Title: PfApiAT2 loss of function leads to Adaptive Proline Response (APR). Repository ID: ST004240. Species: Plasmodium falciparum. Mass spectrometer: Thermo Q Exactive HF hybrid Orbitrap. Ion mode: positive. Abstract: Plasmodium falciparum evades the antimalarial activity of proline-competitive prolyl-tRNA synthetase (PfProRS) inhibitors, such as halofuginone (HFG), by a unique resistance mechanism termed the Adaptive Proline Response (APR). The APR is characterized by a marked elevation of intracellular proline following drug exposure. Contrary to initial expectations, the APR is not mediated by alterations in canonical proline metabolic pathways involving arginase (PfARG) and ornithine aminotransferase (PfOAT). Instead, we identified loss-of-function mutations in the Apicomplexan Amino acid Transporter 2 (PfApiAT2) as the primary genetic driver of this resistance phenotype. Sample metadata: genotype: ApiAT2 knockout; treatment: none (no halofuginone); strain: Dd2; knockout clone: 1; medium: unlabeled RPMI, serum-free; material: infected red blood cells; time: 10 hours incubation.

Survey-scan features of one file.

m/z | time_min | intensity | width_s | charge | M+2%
216.096 | 13.78 | 2.8e5 | 19 | - | -
75.100 | 13.80 | 4.3e5 | 5 | - | -
72.081 | 13.81 | 7.7e5 | 2 | - | -
216.096 | 13.81 | 2.7e5 | 16 | - | -
118.086 | 13.83 | 9.9e5 | 4 | - | -
72.081 | 13.84 | 7.5e5 | 1 | - | -
72.081 | 13.85 | 8.1e5 | 6 | - | -
83.060 | 13.85 | 3.1e5 | 5 | - | -
102.128 | 13.87 | 7.1e5 | 3 | - | -
186.213 | 13.87 | 4.7e5 | 10 | - | -
186.228 | 13.88 | 4.6e5 | 9 | - | -
141.958 | 13.88 | 8.4e5 | 3 | - | -
118.065 | 13.88 | 6.6e5 | 55 | - | -
118.086 | 13.89 | 9.1e5 | 3 | - | -
141.958 | 13.91 | 8.4e5 | 3 | - | -
125.986 | 13.93 | 8.3e5 | 8 | - | -
797.157 | 13.95 | 4.6e5 | 2 | - | -
758.195 | 13.97 | 3.1e5 | 2 | - | -
797.367 | 13.99 | 4.1e5 | 2 | - | -
758.248 | 14.01 | 4.6e5 | 2 | - | -
757.099 | 14.01 | 3.6e5 | 2 | 1 | -
721.476 | 14.02 | 3.1e5 | 3 | - | -
759.347 | 14.02 | 2.7e5 | 3 | - | -
757.596 | 14.03 | 3.9e5 | 2 | 2 | -
689.590 | 14.03 | 2.7e5 | 2 | - | -
798.525 | 14.04 | 2.5e5 | 2 | - | -
722.523 | 14.05 | 3.7e5 | 1 | - | -
688.591 | 14.06 | 5.2e5 | 3 | - | -
797.526 | 14.06 | 3.9e5 | 1 | - | -
799.525 | 14.06 | 3.1e5 | 6 | - | -
759.196 | 14.06 | 3.1e5 | 2 | 2 | -
759.497 | 14.06 | 2.7e5 | 3 | - | -
658.741 | 14.06 | 2.7e5 | 2 | - | -
756.595 | 14.06 | 2.6e5 | 2 | - | -
799.419 | 14.06 | 2.6e5 | 5 | - | -
757.098 | 14.07 | 7.8e5 | 2 | 1 | -
758.198 | 14.07 | 2.9e5 | 3 | - | -
798.420 | 14.07 | 2.7e5 | 2 | - | -
794.945 | 14.07 | 3.2e5 | 3 | - | -
796.157 | 14.08 | 2.6e5 | 4 | - | -
755.195 | 14.08 | 2.6e5 | 2 | - | -
796.312 | 14.09 | 4.1e5 | 1 | - | -
797.156 | 14.09 | 1.4e6 | 2 | - | -
796.945 | 14.09 | 1.2e6 | 9 | - | -
757.698 | 14.10 | 4.2e5 | 3 | - | -
658.566 | 14.10 | 2.9e5 | 2 | - | -
658.479 | 14.10 | 2.7e5 | 1 | - | -
757.499 | 14.10 | 9.5e5 | 14 | - | -
688.545 | 14.10 | 7.4e5 | 6 | - | -
721.573 | 14.10 | 3.9e5 | 3 | - | -
758.448 | 14.10 | 3.6e5 | 4 | - | -
799.310 | 14.10 | 2.7e5 | 2 | - | -
798.263 | 14.10 | 3.6e5 | 2 | - | -
755.100 | 14.10 | 2.7e5 | 6 | - | -
658.784 | 14.10 | 2.6e5 | 5 | - | -
658.610 | 14.11 | 3.8e5 | 7 | - | -
722.189 | 14.11 | 3.4e5 | 17 | - | -
797.946 | 14.11 | 2.8e5 | 2 | - | -
722.238 | 14.11 | 2.8e5 | 5 | - | -
757.048 | 14.12 | 6.4e5 | 4 | - | -
758.498 | 14.12 | 4.3e5 | 6 | - | -
758.598 | 14.12 | 3.2e5 | 1 | - | -
757.449 | 14.12 | 1.1e6 | 6 | - | -
721.477 | 14.12 | 7.8e5 | 5 | - | -
758.547 | 14.12 | 4.0e5 | 5 | 1 | -
688.727 | 14.12 | 3.9e5 | 3 | - | -
798.209 | 14.13 | 6.0e5 | 1 | - | -
796.788 | 14.13 | 3.6e5 | 7 | - | -
722.284 | 14.13 | 3.4e5 | 3 | 3 | -
756.399 | 14.13 | 3.2e5 | 5 | - | -
754.999 | 14.13 | 3.0e5 | 6 | - | -
754.145 | 14.13 | 2.6e5 | 2 | 2 | -
755.148 | 14.13 | 2.6e5 | 5 | - | -
757.198 | 14.13 | 1.7e6 | 6 | - | -
757.399 | 14.13 | 1.4e6 | 5 | - | -
797.315 | 14.13 | 1.1e6 | 5 | - | -
797.367 | 14.13 | 8.3e5 | 5 | - | -
721.094 | 14.13 | 7.7e5 | 5 | - | -
688.500 | 14.13 | 6.4e5 | 4 | - | -
688.363 | 14.13 | 4.5e5 | 2 | - | -
215.089 | 14.13 | 2.7e5 | 8 | - | -
794.684 | 14.13 | 2.6e5 | 5 | - | -
797.262 | 14.14 | 1.5e6 | 2 | - | -
757.098 | 14.14 | 7.5e5 | 3 | - | -
797.472 | 14.14 | 4.2e5 | 1 | - | -
756.349 | 14.14 | 3.9e5 | 4 | - | -
796.315 | 14.14 | 3.8e5 | 2 | - | -
757.649 | 14.14 | 3.6e5 | 7 | 2 | -
721.620 | 14.14 | 3.2e5 | 1 | - | -
757.348 | 14.14 | 1.7e6 | 6 | - | -
722.428 | 14.14 | 4.6e5 | 4 | - | -
721.001 | 14.14 | 3.5e5 | 5 | - | -
756.547 | 14.14 | 3.5e5 | 4 | - | -
756.449 | 14.14 | 3.2e5 | 2 | - | -
722.380 | 14.14 | 3.2e5 | 4 | - | -
720.189 | 14.14 | 3.2e5 | 2 | - | -
721.142 | 14.15 | 7.8e5 | 4 | - | -
658.654 | 14.15 | 4.8e5 | 2 | - | -
756.600 | 14.15 | 3.9e5 | 2 | - | -
757.299 | 14.15 | 1.6e6 | 11 | - | -
